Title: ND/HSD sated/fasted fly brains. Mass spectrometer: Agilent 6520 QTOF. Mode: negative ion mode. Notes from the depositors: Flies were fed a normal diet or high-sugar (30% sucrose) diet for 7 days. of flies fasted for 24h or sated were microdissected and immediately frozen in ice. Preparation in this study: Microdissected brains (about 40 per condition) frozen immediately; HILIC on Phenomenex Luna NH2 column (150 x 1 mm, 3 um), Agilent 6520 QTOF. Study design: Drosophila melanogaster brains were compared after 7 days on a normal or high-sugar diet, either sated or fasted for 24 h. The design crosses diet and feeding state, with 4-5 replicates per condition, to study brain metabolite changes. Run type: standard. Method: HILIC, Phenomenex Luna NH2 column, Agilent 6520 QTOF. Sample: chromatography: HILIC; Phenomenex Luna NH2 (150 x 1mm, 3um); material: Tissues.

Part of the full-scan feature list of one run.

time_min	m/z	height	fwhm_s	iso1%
19.30	519.053	4.4e4	11	15
19.30	542.997	5.7e3	12	23
19.30	521.027	5.1e3	12	-
19.30	573.004	2.9e3	10	-
19.30	525.072	2.8e3	12	-
19.30	282.970	2.8e3	13	17
19.30	585.070	2.0e3	4	-
19.32	549.063	3.6e4	10	16
19.32	199.003	5.5e3	13	-
19.32	433.038	2.6e3	13	-
19.32	497.048	2.2e3	10	-
19.32	571.044	2.1e3	12	-
19.32	541.034	2.0e3	14	-
19.33	289.035	1.4e5	13	9
19.33	259.024	1.3e5	14	7
19.33	367.011	1.9e4	13	14
19.33	579.071	1.5e4	11	19
19.33	173.008	7.6e3	11	10
19.33	300.980	5.1e3	14	-
19.33	444.987	4.1e3	12	-
19.33	609.028	2.6e3	11	32
19.33	312.984	2.2e3	13	-
19.33	557.018	2.2e3	13	-
19.33	555.082	2.0e3	12	-
19.35	337.001	1.9e4	10	12
19.35	368.011	3.1e3	10	-
19.35	678.095	2.5e3	13	30
19.35	467.044	2.4e3	16	-
19.35	587.017	2.3e3	12	26
19.37	326.975	1.4e4	8	-
19.37	356.991	1.3e4	10	10
19.37	414.978	5.7e3	14	22
19.37	330.989	3.2e3	12	19
19.37	291.080	2.8e3	8	-
19.38	387.000	9.7e3	10	-
19.38	497.055	2.2e3	7	-
19.38	268.974	2.2e3	10	-
19.38	422.965	2.0e3	7	-
19.38	404.949	1.8e3	10	-
19.40	492.955	1.9e3	10	25
19.42	223.046	2.7e3	19	-
19.42	236.989	2.6e3	11	-
19.42	389.045	2.3e3	10	-
19.42	664.117	1.8e3	16	31
19.43	388.968	5.0e3	20	17
19.45	698.123	1.7e4	15	29
19.45	310.989	4.9e3	14	16
19.45	103.005	2.3e3	17	-
19.47	207.015	2.4e4	16	8
19.48	336.899	3.0e3	16	-
19.50	258.923	1.8e3	19	26
19.50	253.915	1.8e3	10	-
19.52	174.940	1.3e4	5	6
19.52	156.937	1.9e3	6	-
19.53	292.893	6.2e3	12	20
19.53	310.902	2.7e3	12	-
19.55	252.915	1.5e4	12	10
19.55	232.926	7.3e3	14	-
19.55	330.895	2.6e3	14	-
19.57	348.905	3.2e3	13	-
19.58	389.048	2.9e3	5	-
19.60	288.951	8.9e3	6	12
19.60	366.928	2.8e3	7	-
19.62	145.015	4.6e3	9	-
19.63	161.010	2.1e3	6	-
19.63	73.031	2.1e3	8	-
19.65	384.966	2.3e3	10	-
19.65	194.907	2.2e3	11	-
19.65	236.988	1.9e3	9	-
19.67	806.129	1.5e4	11	35
19.67	207.069	3.0e3	36	-
19.68	391.572	5.5e4	10	35
19.68	822.105	1.6e4	11	33
19.68	528.053	1.0e4	10	18
19.70	784.150	6.4e5	10	32
19.70	255.089	1.0e4	10	18
19.70	455.097	7.5e3	9	26
19.72	862.125	3.4e3	10	41
19.72	456.097	2.0e3	7	25
19.73	1131.212	1.7e4	8	48
19.73	291.084	5.9e3	19	15
19.73	1169.169	2.9e3	9	45
19.73	1153.195	2.3e3	9	57
19.73	518.068	2.0e3	11	-
19.75	424.033	2.1e4	10	20
19.75	502.010	9.6e3	10	25
19.75	134.047	3.4e3	10	-
19.77	693.118	4.9e4	8	26
19.77	708.136	5.3e3	8	15
19.77	406.022	5.2e3	10	18
19.77	1040.175	2.9e3	8	32
19.77	360.072	2.8e3	11	-
19.77	211.001	2.6e3	11	-
19.77	753.085	2.0e3	8	37
19.77	606.084	2.0e3	11	-
19.78	346.056	3.8e5	11	12
19.78	361.074	1.9e4	11	-
19.78	384.012	5.9e3	10	-
19.78	782.132	4.8e3	9	35
19.78	731.074	3.3e3	8	34
19.80	368.037	5.9e3	11	14
19.80	715.100	2.5e3	8	-
19.80	579.988	2.0e3	13	28
19.83	112.938	2.5e3	32	-
19.85	444.029	5.8e3	12	20
19.87	512.082	3.7e3	11	27
19.92	174.951	5.4e3	44	-
19.93	187.001	2.2e3	14	-
19.98	77.041	1.8e4	21	9
19.98	202.975	2.7e3	15	-
20.00	121.030	2.8e5	20	8
20.00	165.019	2.7e5	21	9
20.45	194.907	5.0e3	29	-
20.45	272.883	3.1e3	29	-
20.55	258.921	1.9e3	13	-
20.67	312.893	2.1e3	24	-
20.70	785.075	2.9e3	10	27
20.72	518.005	1.5e4	14	-
20.72	596.982	1.9e3	17	-
20.73	362.051	3.3e5	14	12
20.73	725.108	2.2e4	10	27
20.73	520.003	2.5e3	14	20
20.73	544.002	1.9e3	15	30
20.75	440.028	4.9e4	13	21
20.75	384.032	7.6e3	15	18
20.75	422.017	5.8e3	13	19
20.75	763.064	4.5e3	11	-
20.75	747.090	2.4e3	12	31
20.77	400.006	1.1e4	17	15
20.77	291.083	8.2e3	15	17
20.78	519.006	3.6e3	14	-
20.80	595.982	6.0e3	17	-
20.80	234.915	2.4e3	12	-
20.82	673.960	2.6e3	18	36
20.82	558.064	2.3e3	20	-
21.10	155.949	1.8e3	8	-
21.12	370.869	2.9e3	43	34
21.13	286.912	4.1e3	26	19
21.15	310.902	3.8e3	46	-
21.15	155.946	2.0e3	5	-
21.18	232.925	1.2e4	47	-
21.22	292.892	7.6e3	47	-
21.22	156.945	1.9e3	77	-
21.27	352.857	2.7e3	43	-
21.27	210.920	1.8e3	6	-
21.28	336.899	4.4e3	71	26
21.28	208.934	2.2e3	30	-
21.30	474.843	3.0e3	36	-
21.30	234.920	2.6e3	32	-
21.32	396.865	3.2e3	36	36
21.33	133.014	2.4e3	10	-
21.33	194.907	1.9e3	26	-
21.37	438.957	4.2e3	15	24
21.37	412.961	1.8e3	14	-
21.38	456.967	6.3e3	15	-
21.38	277.022	5.6e3	14	-
21.38	586.927	2.4e3	16	-
21.40	588.996	2.1e3	8	21
21.40	395.952	2.1e3	15	-
21.42	574.987	1.5e4	10	20
21.42	430.972	1.2e4	16	20
21.42	634.952	5.2e3	10	26
21.43	275.018	2.4e5	14	7
21.43	316.974	6.3e4	13	14
21.43	551.041	3.6e4	10	15
21.43	312.973	1.0e4	14	-
21.43	360.981	8.7e3	14	15
21.43	378.991	4.2e3	15	18
21.43	257.007	2.9e3	14	-
21.43	177.041	2.9e3	15	-
21.43	376.939	2.1e3	9	-
21.43	455.959	1.9e3	11	-
21.45	352.995	2.2e4	13	14
21.45	394.951	1.0e4	15	-
21.45	454.918	5.9e3	13	-
21.45	508.949	5.2e3	15	-
21.45	298.964	3.8e3	13	-
21.45	559.028	2.7e3	9	19
21.47	532.894	6.3e3	13	-
21.47	296.999	6.0e3	16	-
21.47	472.928	3.3e3	14	32
21.47	359.983	2.5e3	14	-
21.47	396.945	2.0e3	13	-
21.48	376.943	2.3e3	15	-
21.48	294.888	1.9e3	47	-
21.48	199.001	1.9e3	12	-
21.48	195.052	1.8e3	12	-
21.50	174.953	4.3e3	41	-
21.50	534.933	2.3e3	14	-
21.52	303.012	4.7e3	8	15
21.52	333.024	2.9e3	6	-
21.52	312.896	1.8e3	6	-
21.53	256.954	1.9e3	6	-
21.55	245.006	4.2e3	9	-
21.58	372.971	7.7e3	23	22
21.58	214.997	3.3e3	12	-
21.60	1018.090	2.2e3	17	39
21.62	371.974	2.0e3	20	-
21.63	210.916	1.9e3	39	-
21.67	294.994	1.1e4	22	19
21.67	820.045	7.7e3	19	31
21.67	174.957	3.6e3	12	-
21.68	764.049	9.2e3	18	-
21.68	154.996	8.7e3	22	-
21.68	174.012	3.2e3	19	-
21.68	484.963	3.1e3	16	-
21.70	802.034	5.9e3	19	-
21.70	293.997	3.7e3	21	-
21.70	657.975	3.2e3	19	24
21.70	761.048	2.3e3	14	61
21.72	742.068	3.0e5	17	24
21.72	309.507	4.0e4	17	21
21.72	241.979	1.8e3	17	-
21.73	765.051	2.7e3	20	-
21.75	620.020	8.1e4	18	20
21.75	780.023	1.5e4	19	29
21.75	408.012	2.3e3	16	-
21.75	426.021	2.3e3	19	24
21.75	803.036	1.9e3	18	-
21.75	295.993	1.8e3	13	-
21.77	134.047	4.1e3	19	-
21.78	111.009	1.0e4	19	9
21.78	147.030	5.6e3	21	-
21.78	502.929	3.5e3	23	-
21.80	191.020	3.3e5	19	7
21.80	117.020	1.1e4	19	6
21.80	129.020	1.1e4	20	9
21.80	390.036	5.6e3	15	-
21.80	85.030	2.8e3	19	-
21.82	173.008	3.9e4	21	-
21.82	391.033	2.2e4	15	17
21.82	484.958	3.0e3	7	-
21.87	928.061	7.7e3	9	31
21.88	384.999	2.3e3	9	-
21.90	377.013	7.1e3	10	-
21.90	400.956	2.3e3	7	-
21.92	197.040	3.0e4	10	-
21.92	116.026	3.5e3	10	-
21.92	206.968	3.0e3	15	-
21.93	222.941	5.9e3	14	-
21.93	460.872	2.5e3	8	-
21.93	383.033	2.5e3	8	-
21.93	461.008	2.2e3	11	-
21.93	96.970	2.1e3	17	-
21.93	408.934	2.0e3	11	-
21.95	226.942	3.3e4	10	8
21.95	288.959	4.0e3	12	-
21.95	304.919	3.3e3	10	-
21.95	442.864	2.4e3	6	-
21.97	394.924	1.9e4	9	15
21.97	366.937	5.3e3	13	-
21.97	472.900	4.9e3	11	19
21.97	444.913	3.8e3	15	-
21.97	378.992	3.4e3	12	-
21.98	496.894	2.5e3	19	-
22.02	454.891	3.3e3	9	-
22.03	184.985	9.4e4	15	4
22.03	370.978	4.0e4	13	9
22.03	430.944	8.6e3	6	16
22.05	262.962	4.3e4	9	9
22.05	412.934	6.7e3	6	16
22.07	174.950	7.9e3	17	-
22.08	340.942	1.8e4	11	15
22.08	418.916	6.1e3	13	21
22.15	474.842	2.5e3	10	-
22.15	352.970	1.9e3	8	-
22.22	258.921	2.6e3	24	-
22.23	322.929	1.8e4	19	-
22.23	156.938	1.3e4	18	-
22.23	138.930	1.9e3	15	-
22.25	78.960	1.8e4	13	-
22.25	426.903	2.0e3	14	-
22.28	166.975	4.9e4	14	11
22.28	148.965	1.3e4	16	-
22.28	246.948	3.9e3	14	-
22.30	244.952	3.1e4	16	-
22.30	334.957	2.4e4	12	21
22.30	226.942	2.1e4	17	-
22.30	394.924	1.6e4	9	25
22.30	376.914	1.4e4	10	28
22.30	436.880	6.9e3	11	32
22.32	323.931	3.8e3	18	-
22.32	324.929	2.1e3	19	-
22.35	227.944	3.5e3	15	-
22.37	174.953	6.4e3	80	-
22.37	234.917	5.4e3	33	-
22.37	245.955	5.1e3	18	-
22.40	400.907	7.8e3	20	23
22.42	478.883	3.3e3	23	38
22.52	288.909	2.0e3	9	-
22.53	210.920	3.5e3	24	-
22.53	288.912	2.2e3	14	-
22.57	286.912	4.4e3	19	-
22.63	294.891	2.3e3	6	-
22.65	208.935	3.9e3	18	-
22.65	258.921	3.0e3	42	-
22.67	210.924	2.4e3	8	-
22.67	311.902	1.8e3	59	-
22.77	244.953	3.8e3	20	-
22.77	340.941	3.2e3	22	16
22.77	414.874	2.0e3	9	25
22.78	343.996	2.5e3	42	-
22.80	226.942	5.7e3	17	-
22.81	372.969	1.9e3	20	-
22.85	291.084	6.4e3	19	-
22.85	408.011	3.9e3	15	-
22.85	262.963	2.9e3	17	-
22.86	158.926	3.6e3	13	-
22.86	685.950	3.0e3	13	35
22.86	637.941	1.9e3	18	-
22.88	485.988	9.5e3	14	22
22.88	448.004	7.7e3	17	-
22.88	563.965	4.2e3	14	-
22.88	641.941	2.6e3	13	27
22.90	426.023	4.3e5	15	12
22.90	503.999	1.1e5	14	17
22.90	463.978	1.7e4	17	15
22.90	853.052	5.3e3	10	27
22.90	467.978	3.1e3	14	24
22.90	737.931	3.0e3	15	-
22.92	581.976	3.3e4	14	23
22.92	659.953	7.8e3	14	30
22.92	346.056	4.9e3	17	-
22.92	607.972	2.9e3	14	25
22.93	541.954	2.4e3	17	-
22.98	274.881	2.3e3	104	-
23.00	312.896	2.8e3	73	-
23.02	338.896	1.9e3	96	-
23.05	210.921	2.5e3	49	-
23.05	337.898	2.5e3	80	-
23.07	208.935	3.4e3	10	-
23.18	291.084	4.4e3	15	-
23.20	258.924	2.7e3	14	-
23.21	360.971	3.2e3	14	-
23.23	338.989	7.7e4	14	8
23.23	398.955	2.4e4	11	13
23.23	458.922	1.4e4	12	20
23.23	345.009	4.6e3	14	-
23.23	362.934	2.8e3	10	-
23.23	246.969	2.1e3	13	-
23.23	380.945	2.0e3	11	-
23.25	536.898	6.1e3	11	24
23.25	440.910	2.8e3	10	24
23.25	614.875	2.4e3	12	32
23.26	376.945	6.1e3	14	-
23.28	414.872	2.3e3	27	-
23.30	476.930	2.6e3	13	-
23.53	286.912	3.6e3	27	-
23.58	288.909	2.0e3	28	-
23.68	490.801	2.1e3	63	-
23.73	424.561	4.3e3	15	-
23.75	784.149	1.8e3	22	-
23.78	534.809	3.7e3	58	45
23.86	395.549	2.2e3	25	40
23.88	332.016	1.8e3	9	-
23.93	675.949	4.1e3	13	32
23.95	597.971	1.6e4	14	25
23.95	388.545	5.1e3	25	30
23.95	501.983	5.0e3	17	-
23.95	362.050	3.1e3	24	-
23.95	579.961	2.7e3	13	27
23.95	760.078	2.1e3	20	-
23.95	753.925	1.9e3	12	36
23.96	519.994	4.4e4	16	21
23.96	464.000	4.4e3	21	-
23.98	479.973	1.0e4	18	17
24.00	442.017	2.1e5	19	13
24.00	778.099	2.3e3	23	-
24.05	885.041	2.6e3	13	38
24.06	424.017	1.9e3	8	-
24.08	158.925	3.0e3	24	-
24.08	814.068	2.1e3	21	-
24.10	424.535	2.0e3	14	-
24.11	408.015	4.5e3	13	-
24.11	481.532	4.0e3	17	54
24.11	381.087	2.7e3	16	17
24.11	407.546	2.6e3	16	-
24.13	808.119	4.4e5	14	28
24.13	850.074	3.0e4	15	35
24.13	387.551	2.2e4	20	27
24.13	776.108	1.4e4	19	29
24.13	134.047	1.4e4	13	8
24.13	928.051	1.2e4	17	40
24.13	520.522	1.0e4	19	32
24.13	414.547	8.8e3	15	17
24.13	728.150	7.1e3	12	35
24.13	346.055	3.3e3	15	16
24.13	524.516	2.1e3	13	47
24.13	401.527	1.9e3	20	-
24.15	403.556	4.5e5	13	29
24.15	433.539	4.3e4	15	35
24.15	832.064	3.8e4	16	35
24.15	511.517	2.7e4	16	42
24.15	472.528	2.2e4	15	42
24.15	422.534	1.9e4	13	29
24.15	846.073	1.6e4	16	32
24.15	910.040	9.3e3	17	44
24.15	502.512	9.3e3	17	56
24.15	490.538	8.6e3	15	45
24.15	830.099	8.4e3	17	29
